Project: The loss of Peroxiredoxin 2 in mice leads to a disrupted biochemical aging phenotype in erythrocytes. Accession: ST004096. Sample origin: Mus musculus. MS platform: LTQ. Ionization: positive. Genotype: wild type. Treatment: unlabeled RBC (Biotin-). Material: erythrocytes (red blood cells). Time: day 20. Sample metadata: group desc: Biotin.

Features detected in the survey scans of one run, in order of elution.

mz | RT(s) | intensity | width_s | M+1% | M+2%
645.3 | 352 | 1.8e4 | 3 | - | -
882.7 | 352 | 1.8e4 | 6 | - | -
477.5 | 352 | 1.7e4 | 3 | - | -
306.3 | 352 | 1.7e4 | 2 | - | -
281.2 | 352 | 1.6e4 | 2 | - | -
434.2 | 352 | 1.6e4 | 5 | - | -
283.2 | 352 | 1.6e4 | 4 | - | -
380.2 | 352 | 1.6e4 | 3 | - | -
624.8 | 352 | 1.6e4 | 2 | - | -
231.2 | 352 | 1.5e4 | 3 | - | -
720.5 | 352 | 1.5e4 | 7 | - | -
271.2 | 352 | 1.5e4 | 4 | - | -
427.2 | 352 | 1.5e4 | 6 | - | -
705.6 | 352 | 1.3e4 | 4 | - | -
316.1 | 352 | 1.3e4 | 3 | - | -
365.4 | 352 | 1.2e4 | 3 | - | -
218.1 | 352 | 1.2e4 | 8 | - | -
267.2 | 352 | 1.1e4 | 3 | - | -
260.1 | 352 | 1.0e4 | 4 | - | -
432.5 | 352 | 1.0e4 | 2 | - | -
453.9 | 352 | 6.7e4 | 4 | 28 | -
411.0 | 352 | 5.4e4 | 10 | - | -
185.1 | 352 | 4.7e4 | 8 | - | -
194.7 | 352 | 4.5e4 | 3 | - | -
867.6 | 352 | 3.8e4 | 4 | - | -
207.1 | 352 | 3.2e4 | 7 | - | -
312.7 | 352 | 3.0e4 | 2 | - | -
183.2 | 352 | 3.0e4 | 5 | - | -
441.4 | 352 | 2.8e4 | 5 | - | -
285.2 | 352 | 2.8e4 | 4 | - | -
224.1 | 352 | 2.7e4 | 5 | - | -
215.1 | 352 | 2.7e4 | 4 | - | -
387.3 | 352 | 2.6e4 | 3 | - | -
329.3 | 352 | 2.5e4 | 6 | - | -
212.2 | 352 | 2.4e4 | 5 | - | -
610.2 | 352 | 2.4e4 | 2 | - | -
866.5 | 352 | 2.3e4 | 4 | - | -
273.2 | 352 | 2.1e4 | 5 | - | -
377.2 | 352 | 2.0e4 | 5 | - | -
258.2 | 352 | 1.6e4 | 10 | - | -
647.5 | 352 | 1.6e4 | 3 | - | -
885.4 | 352 | 1.6e4 | 3 | - | -
331.3 | 352 | 1.6e4 | 4 | - | -
345.2 | 352 | 1.5e4 | 3 | - | -
862.3 | 352 | 1.5e4 | 4 | - | -
352.4 | 352 | 1.5e4 | 3 | - | -
192.1 | 352 | 1.5e4 | 5 | - | -
232.2 | 352 | 1.4e4 | 5 | - | -
673.2 | 352 | 1.4e4 | 3 | - | -
538.1 | 352 | 1.3e4 | 3 | - | -
459.4 | 352 | 1.3e4 | 3 | - | -
252.1 | 352 | 1.3e4 | 5 | - | -
272.3 | 352 | 1.3e4 | 6 | - | -
274.2 | 352 | 1.3e4 | 6 | - | -
845.5 | 352 | 1.2e4 | 3 | - | -
244.1 | 352 | 1.2e4 | 6 | - | -
338.8 | 352 | 1.1e4 | 2 | - | -
556.1 | 352 | 1.1e4 | 4 | - | -
205.1 | 352 | 5.7e4 | 16 | - | -
510.1 | 352 | 3.7e4 | 3 | - | -
900.6 | 352 | 2.6e4 | 2 | - | -
362.2 | 352 | 2.6e4 | 5 | - | -
882.3 | 352 | 2.4e4 | 5 | - | -
478.0 | 352 | 2.2e4 | 6 | - | -
227.1 | 352 | 2.1e4 | 5 | - | -
300.2 | 352 | 2.0e4 | 4 | - | -
437.3 | 352 | 2.0e4 | 4 | - | -
268.2 | 352 | 2.0e4 | 6 | - | -
734.5 | 352 | 1.7e4 | 4 | - | -
823.7 | 352 | 1.7e4 | 6 | - | -
471.3 | 352 | 1.6e4 | 4 | - | -
824.5 | 352 | 1.5e4 | 2 | - | -
225.2 | 352 | 1.4e4 | 4 | - | -
254.1 | 352 | 1.4e4 | 6 | - | -
748.5 | 352 | 1.3e4 | 3 | - | -
257.2 | 352 | 1.3e4 | 5 | - | -
515.5 | 352 | 1.3e4 | 2 | - | -
776.5 | 352 | 1.2e4 | 4 | - | -
265.2 | 352 | 1.2e4 | 6 | - | -
603.6 | 352 | 1.2e4 | 6 | - | -
289.3 | 352 | 1.2e4 | 6 | - | -
221.1 | 352 | 1.1e4 | 13 | - | -
671.4 | 352 | 1.1e4 | 3 | - | -
452.4 | 352 | 1.1e4 | 3 | - | -
381.3 | 352 | 1.1e4 | 4 | - | -
744.4 | 353 | 6.1e4 | 4 | 65 | 20
579.6 | 353 | 4.2e4 | 1 | - | -
195.0 | 353 | 4.0e4 | 13 | - | -
816.2 | 353 | 3.9e4 | 4 | - | -
168.1 | 353 | 3.2e4 | 10 | - | -
426.2 | 353 | 3.0e4 | 4 | - | -
330.2 | 353 | 2.9e4 | 4 | - | -
482.2 | 353 | 2.9e4 | 3 | - | -
323.4 | 353 | 2.8e4 | 6 | - | -
382.2 | 353 | 2.7e4 | 4 | - | -
114.2 | 353 | 2.7e4 | 10 | - | -
188.1 | 353 | 2.6e4 | 3 | - | -
157.1 | 353 | 2.6e4 | 4 | - | -
174.2 | 353 | 2.6e4 | 6 | - | -
378.3 | 353 | 2.2e4 | 4 | - | -
436.4 | 353 | 2.2e4 | 3 | - | -
865.6 | 353 | 2.1e4 | 5 | - | -
193.1 | 353 | 2.0e4 | 5 | - | -
666.4 | 353 | 1.8e4 | 2 | - | -
158.2 | 353 | 1.7e4 | 6 | - | -
870.0 | 353 | 1.7e4 | 2 | - | -
162.1 | 353 | 1.6e4 | 4 | - | -
118.2 | 353 | 1.6e4 | 4 | - | -
582.3 | 353 | 1.6e4 | 2 | - | -
337.9 | 353 | 1.5e4 | 6 | - | -
304.3 | 353 | 1.5e4 | 4 | - | -
561.5 | 353 | 1.4e4 | 6 | - | -
214.2 | 353 | 1.4e4 | 7 | - | -
249.2 | 353 | 1.4e4 | 5 | - | -
424.3 | 353 | 1.3e4 | 5 | - | -
310.5 | 353 | 1.3e4 | 4 | - | -
706.6 | 353 | 1.3e4 | 2 | - | -
774.2 | 353 | 1.2e4 | 2 | - | -
262.1 | 353 | 1.0e4 | 5 | - | -
180.2 | 353 | 6.6e4 | 6 | - | -
149.0 | 353 | 5.7e4 | 9 | - | -
790.6 | 353 | 4.8e4 | 3 | 41 | -
200.1 | 353 | 4.1e4 | 10 | - | -
623.9 | 353 | 2.9e4 | 2 | - | -
189.1 | 353 | 2.6e4 | 15 | - | -
280.1 | 353 | 2.4e4 | 6 | 28 | -
557.5 | 353 | 2.3e4 | 2 | - | -
466.2 | 353 | 2.2e4 | 4 | - | -
755.5 | 353 | 1.9e4 | 6 | - | -
858.6 | 353 | 1.9e4 | 6 | - | -
313.3 | 353 | 1.7e4 | 3 | - | -
176.1 | 353 | 1.6e4 | 8 | - | -
222.0 | 353 | 1.3e4 | 3 | - | -
928.0 | 353 | 1.2e4 | 3 | - | -
303.3 | 353 | 1.2e4 | 4 | - | -
616.2 | 353 | 1.1e4 | 4 | - | -
767.7 | 354 | 6.0e4 | 3 | - | -
535.6 | 354 | 3.4e4 | 2 | - | -
435.9 | 354 | 2.4e4 | 4 | - | -
404.4 | 354 | 2.3e4 | 4 | - | -
864.6 | 354 | 1.3e4 | 3 | - | -
290.2 | 354 | 1.2e4 | 7 | - | -
408.9 | 354 | 6.7e4 | 3 | - | -
406.4 | 354 | 6.7e4 | 3 | - | -
449.3 | 354 | 3.5e4 | 4 | - | -
503.5 | 354 | 3.0e4 | 2 | - | -
825.7 | 354 | 2.7e4 | 4 | - | -
422.3 | 354 | 2.6e4 | 4 | - | -
825.1 | 354 | 2.5e4 | 3 | - | -
510.6 | 354 | 2.4e4 | 4 | - | -
625.9 | 354 | 2.4e4 | 2 | - | -
479.4 | 354 | 1.9e4 | 2 | - | -
423.3 | 354 | 1.9e4 | 5 | - | -
910.4 | 354 | 1.7e4 | 2 | - | -
928.7 | 354 | 1.4e4 | 3 | - | -
772.8 | 354 | 1.4e4 | 7 | - | -
513.3 | 354 | 1.3e4 | 5 | - | -
421.4 | 354 | 1.2e4 | 2 | - | -
894.3 | 354 | 1.0e4 | 2 | - | -
519.4 | 354 | 1.0e4 | 2 | - | -
405.4 | 354 | 3.6e4 | 4 | - | -
491.5 | 354 | 2.3e4 | 2 | - | -
416.6 | 354 | 2.0e4 | 6 | - | -
912.1 | 354 | 1.4e4 | 4 | - | -
513.5 | 354 | 1.1e4 | 4 | - | -
387.5 | 355 | 2.5e4 | 2 | - | -
842.6 | 355 | 1.9e4 | 5 | - | -
848.3 | 355 | 1.5e4 | 2 | 62 | -
899.2 | 355 | 1.1e4 | 3 | - | -
819.9 | 355 | 1.1e4 | 1 | - | -
388.2 | 355 | 3.4e4 | 2 | - | -
766.4 | 355 | 1.7e4 | 6 | - | -
232.1 | 355 | 1.2e4 | 3 | - | -
956.2 | 356 | 2.2e4 | 3 | - | -
771.3 | 356 | 1.5e4 | 8 | 51 | -
896.6 | 356 | 1.4e4 | 2 | - | -
918.3 | 356 | 1.1e4 | 6 | - | -
815.9 | 356 | 4.9e4 | 4 | - | -
778.5 | 356 | 2.7e4 | 3 | - | -
955.8 | 356 | 1.3e4 | 4 | - | -
128.4 | 357 | 1.1e4 | 3 | - | -
847.9 | 357 | 1.2e4 | 4 | - | -
777.6 | 358 | 3.2e4 | 5 | - | -
779.2 | 358 | 2.2e4 | 4 | - | -
180.3 | 358 | 7.6e4 | 2 | - | -
816.8 | 358 | 5.3e4 | 5 | - | -
298.1 | 358 | 1.3e4 | 3 | - | -
158.1 | 358 | 1.0e4 | 4 | - | -
323.3 | 359 | 1.6e4 | 3 | - | -
227.2 | 359 | 1.4e4 | 4 | - | -
368.5 | 359 | 1.3e4 | 3 | - | -
843.2 | 359 | 1.2e4 | 3 | - | -
338.5 | 359 | 6.2e4 | 2 | - | -
384.4 | 359 | 2.7e4 | 2 | - | -
255.2 | 359 | 1.7e4 | 2 | - | -
431.3 | 359 | 1.6e4 | 2 | - | -
317.5 | 359 | 1.1e4 | 2 | - | -
828.3 | 359 | 8.0e4 | 2 | - | -
433.3 | 359 | 3.3e4 | 3 | - | -
530.7 | 359 | 2.9e4 | 4 | - | -
